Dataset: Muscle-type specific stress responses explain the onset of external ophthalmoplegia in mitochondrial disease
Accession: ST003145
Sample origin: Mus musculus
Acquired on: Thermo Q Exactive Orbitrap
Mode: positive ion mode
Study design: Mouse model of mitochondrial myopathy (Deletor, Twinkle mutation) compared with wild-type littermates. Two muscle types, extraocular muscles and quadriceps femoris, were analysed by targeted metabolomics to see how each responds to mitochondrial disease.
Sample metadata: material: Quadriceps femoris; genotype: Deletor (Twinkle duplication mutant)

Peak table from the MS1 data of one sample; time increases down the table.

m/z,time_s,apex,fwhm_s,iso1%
184.097,148,3.9e5,9,-
150.059,148,3.6e5,5,-
145.086,148,3.0e5,7,-
217.118,148,3.0e5,6,-
154.086,148,3.0e5,10,-
245.150,148,2.9e5,7,-
267.134,148,2.7e5,8,-
218.103,148,2.7e5,8,-
285.133,148,2.5e5,14,-
304.212,149,1.5e6,7,-
129.091,149,8.9e5,8,-
116.107,149,6.5e5,9,-
86.060,149,5.3e5,28,-
172.097,149,4.8e5,22,-
136.022,149,4.4e5,149,-
56.050,149,3.2e5,103,-
111.081,149,2.8e5,7,-
176.038,150,1.2e6,14,-
269.161,150,7.6e5,7,-
189.124,150,5.5e5,7,-
72.081,150,5.0e5,50,-
158.081,150,3.9e5,19,-
472.175,150,2.7e5,7,-
138.055,150,2.1e5,16,-
175.097,150,1.6e5,14,-
194.085,152,1.9e6,27,8
59.061,152,1.3e6,11,-
209.102,152,1.2e6,9,10
226.129,152,4.4e5,8,-
220.218,153,2.4e5,15,-
169.127,153,1.7e5,12,-
223.117,153,1.3e5,13,-
139.095,153,8.8e4,13,-
234.077,154,1.5e6,60,-
210.149,154,6.5e5,47,-
218.201,154,2.5e5,14,-
372.187,154,1.9e5,8,-
151.087,154,1.0e5,15,-
159.113,154,1.0e5,19,-
141.051,154,8.2e4,21,-
283.140,155,9.7e5,9,-
148.043,155,7.6e5,11,-
243.088,155,1.9e5,13,-
137.071,155,1.8e5,14,-
383.400,155,1.2e5,14,-
315.158,155,1.0e5,16,-
124.076,156,1.1e6,15,13
222.113,156,5.7e5,53,-
113.107,156,4.0e5,33,-
164.067,156,2.1e5,26,-
104.107,156,1.5e5,11,-
150.055,156,1.4e5,15,-
247.129,156,1.3e5,8,-
176.165,156,1.2e5,31,-
219.209,156,1.1e5,14,-
166.053,156,1.0e5,12,-
215.103,156,1.0e5,19,-
296.207,156,8.7e4,8,-
141.114,156,7.9e4,36,-
69.070,157,1.8e6,14,5
206.139,157,2.6e5,15,-
110.097,157,2.2e5,15,-
84.081,157,2.0e5,15,-
101.079,157,1.5e5,19,-
167.154,157,1.4e5,12,-
99.055,157,1.3e5,9,-
132.102,159,8.4e5,35,6
102.091,159,7.8e5,22,-
123.041,159,4.6e5,34,-
70.065,159,4.2e5,45,-
82.065,159,3.3e5,20,-
152.100,159,2.9e5,14,-
200.201,159,2.3e5,15,-
193.095,159,1.4e5,22,-
255.065,159,1.4e5,16,-
137.046,159,1.3e5,22,-
75.044,159,1.2e5,18,-
160.076,159,1.2e5,13,-
122.060,159,9.8e4,15,-
112.087,159,9.4e4,19,-
224.128,160,1.6e6,55,-
214.091,160,8.5e5,34,-
131.070,160,4.2e5,19,-
139.123,160,3.8e5,62,-
218.203,160,2.1e5,22,-
115.123,160,2.1e5,42,-
146.060,160,1.7e5,19,-
178.108,160,1.4e5,14,-
322.142,160,1.4e5,12,-
216.067,160,1.4e5,27,-
57.070,160,8.9e4,13,-
192.138,160,8.7e4,49,-
226.084,161,1.1e6,14,8
203.223,161,4.7e5,32,-
211.119,161,1.4e5,15,-
254.115,161,1.1e5,14,-
244.155,162,6.0e5,15,-
295.140,162,3.3e5,12,-
133.076,162,2.5e5,15,-
311.127,162,1.2e5,12,-
141.139,162,8.9e4,39,-
134.081,163,6.3e5,13,-
250.051,163,1.5e5,29,-
114.055,163,1.2e5,15,-
235.081,163,1.1e5,20,-
201.112,163,9.3e4,12,-
199.037,164,8.1e4,8,-
257.153,166,1.2e5,21,-
110.060,167,8.9e5,15,-
136.062,167,2.5e5,19,-
143.082,167,2.3e5,27,-
377.142,167,1.0e5,11,-
204.196,167,1.0e5,16,-
97.076,167,9.8e4,22,-
220.218,168,1.7e5,32,-
161.092,168,1.6e5,19,-
132.066,168,1.3e5,18,-
189.087,168,1.2e5,5,-
213.094,168,9.1e4,26,-
212.106,168,8.4e4,7,-
266.139,168,8.2e4,16,-
166.108,169,1.7e5,25,-
139.050,169,1.5e5,18,-
329.005,170,1.4e5,59,-
265.176,170,1.2e5,20,-
255.145,170,1.1e5,18,-
242.100,172,1.3e6,14,13
202.108,172,9.8e5,15,-
184.097,172,5.9e5,14,-
258.170,172,3.4e5,19,-
207.134,172,2.4e5,14,-
269.125,172,1.3e5,13,-
96.045,174,7.2e5,7,-
169.061,174,1.8e5,12,-
276.181,175,2.0e5,18,-
249.145,175,1.6e5,12,-
203.111,175,1.0e5,19,-
62.982,176,1.7e5,32,-
184.181,176,1.4e5,18,-
210.197,176,1.4e5,35,-
123.045,176,9.3e4,5,-
74.060,177,4.8e5,15,-
182.165,177,2.8e5,33,-
225.132,177,2.6e5,36,-
212.033,177,1.5e5,15,-
214.099,177,1.3e5,5,-
132.077,177,1.3e5,32,-
158.165,177,1.3e5,41,-
131.118,177,1.2e5,63,-
212.212,177,1.2e5,21,-
264.082,177,1.2e5,18,-
168.946,177,1.1e5,27,-
215.094,177,1.0e5,19,-
149.081,177,9.3e4,24,-
178.108,177,8.7e4,8,-
234.160,177,8.2e4,8,-
128.954,179,5.3e5,48,-
218.223,180,1.3e5,22,-
106.029,181,1.3e5,11,-
189.149,181,8.4e4,6,-
123.091,183,4.1e5,11,-
327.008,183,1.3e5,63,-
256.059,183,9.8e4,48,-
123.051,184,1.3e6,13,-
123.049,184,5.9e5,9,-
96.044,186,1.2e6,45,7
89.071,186,1.7e5,41,-
56.013,186,1.4e5,40,-
106.029,188,2.2e5,7,-
67.029,189,1.4e5,55,-
251.160,192,1.4e5,38,-
371.316,193,1.1e5,39,-
113.071,194,1.1e5,45,-
123.052,195,1.6e6,16,-
196.170,195,1.3e6,28,-
90.055,195,8.7e5,61,-
62.982,195,2.7e5,25,-
303.074,195,2.6e5,29,-
202.170,195,1.8e5,22,-
83.056,195,1.0e5,15,-
227.078,195,9.9e4,14,-
124.040,195,8.7e4,54,-
59.049,195,8.3e4,7,-
189.087,195,8.1e4,23,-
172.153,195,8.0e4,33,-
123.201,197,1.2e5,35,-
237.170,197,8.3e4,40,-
197.173,199,1.6e5,33,-
202.190,199,1.2e5,26,-
123.020,200,4.3e5,16,-
140.143,200,1.0e5,21,-
273.189,201,4.7e5,36,-
106.029,201,2.5e5,20,-
202.170,201,1.9e5,12,-
273.168,201,1.7e5,12,-
123.073,201,1.3e5,19,-
102.055,201,1.1e5,33,-
391.284,201,8.6e4,23,-
227.064,201,8.1e4,11,-
310.230,202,8.7e4,8,-
